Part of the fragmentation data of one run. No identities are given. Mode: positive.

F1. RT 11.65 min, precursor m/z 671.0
# m/z  Int. [%]
81.2  6
83.2  5
85.1  5
91.1  4
95.2  8
97.2  4
109.2  10
111.2  5
127.2  5
127.2  6
133.2  4
135.3  5
141.2  5
173.5  43
175.3  6
181.3  4
202.4  4
239.5  15
313.6  100
331.6  45
375.7  4
461.7  4

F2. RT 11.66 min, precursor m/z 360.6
# m/z  Int. [%]
81.2  22
95.2  19
109.2  19
139.2  17
163.3  14
173.5  15
247.5  20
251.4  17
265.5  20
275.5  28
279.5  28
293.5  78
294.5  14
307.5  22
325.6  100
326.6  19

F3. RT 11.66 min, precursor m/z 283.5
# m/z  Int. [%]
57.1  60
67.1  39
71.2  54
81.2  46
95.2  83
107.2  60
109.2  100
121.2  55
123.2  57
135.3  42
163.3  54
165.3  42
205.4  59
251.4  40
251.4  39
283.5  61

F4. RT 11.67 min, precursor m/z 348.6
# m/z  Int. [%]
69.1  43
83.2  21
97.2  12
97.2  23
111.2  68
125.2  34
125.2  43
129.2  69
143.2  95
143.2  11
157.2  36
157.3  22
175.3  100
189.3  44
203.3  52
317.5  29

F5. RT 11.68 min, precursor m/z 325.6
# m/z  Int. [%]
81.2  8
83.2  9
95.2  9
109.2  10
115.2  4
153.2  9
181.2  5
191.3  9
209.3  100
210.3  9
237.3  79
238.4  10
269.4  26
275.5  8
284.5  8
293.5  13
293.5  14
325.5  7

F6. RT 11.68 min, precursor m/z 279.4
# m/z  Int. [%]
57.1  2
67.1  2
81.2  4
93.2  2
95.2  4
107.2  3
109.2  2
115.2  1
121.2  3
135.3  2
137.2  2
145.2  2
149.2  6
173.2  1
201.2  11
219.3  38
219.4  6
220.3  1
247.4  5
279.4  100
279.5  6
279.5  4

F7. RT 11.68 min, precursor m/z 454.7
# m/z  Int. [%]
95.2  42
109.2  26
109.2  28
173.5  32
283.4  28
287.4  31
297.4  25
315.5  35
329.5  32
343.5  32
347.5  43
375.6  66
389.6  30
389.6  27
407.6  100
421.6  26
421.7  20
439.7  29
440.7  18

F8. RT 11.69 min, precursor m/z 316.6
# m/z  Int. [%]
81.2  9
95.2  8
109.2  5
173.5  7
182.3  5
203.4  6
239.4  23
249.4  21
252.4  7
257.4  6
267.5  100
268.5  10
270.4  13
285.4  9
316.6  5
316.6  6

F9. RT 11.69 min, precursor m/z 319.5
# m/z  Int. [%]
81.2  14
89.1  13
95.2  18
109.2  14
151.2  17
155.2  15
166.3  14
219.3  17
241.4  23
259.4  36
269.4  28
278.5  22
279.4  87
287.4  100
319.4  8
319.5  92
319.5  18
319.6  33

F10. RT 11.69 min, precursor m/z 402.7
# m/z  Int. [%]
81.2  10
95.2  13
109.2  10
121.2  15
135.3  11
173.5  8
179.3  10
193.3  11
275.5  48
303.5  42
321.5  74
322.5  9
335.6  31
353.6  32
354.6  9
371.6  11
402.7  100
402.8  7

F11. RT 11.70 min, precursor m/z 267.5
# m/z  Int. [%]
57.1  20
67.1  20
69.1  18
81.2  29
93.2  20
95.2  29
107.2  22
109.2  21
119.2  23
133.2  29
189.4  36
207.4  25
217.4  18
235.4  79
249.4  62
267.5  100

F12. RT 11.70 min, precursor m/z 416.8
# m/z  Int. [%]
81.2  3
83.2  3
95.2  3
109.2  3
121.2  3
136.2  89
137.3  5
139.3  3
173.5  6
283.5  4
289.5  2
303.5  4
349.6  2
357.6  3
384.7  2
385.6  3
416.6  3
416.7  2
416.8  18
416.8  100
416.8  1

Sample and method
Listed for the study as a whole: Synechococcus, environmental samples
Mass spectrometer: Orbitrap ID-X
Run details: extract: PPL solid-phase extraction; method: Orbitrap ID-X, positive mode, MS2
Study: DOM Interlab-LCMS 2021 - lab13
MassIVE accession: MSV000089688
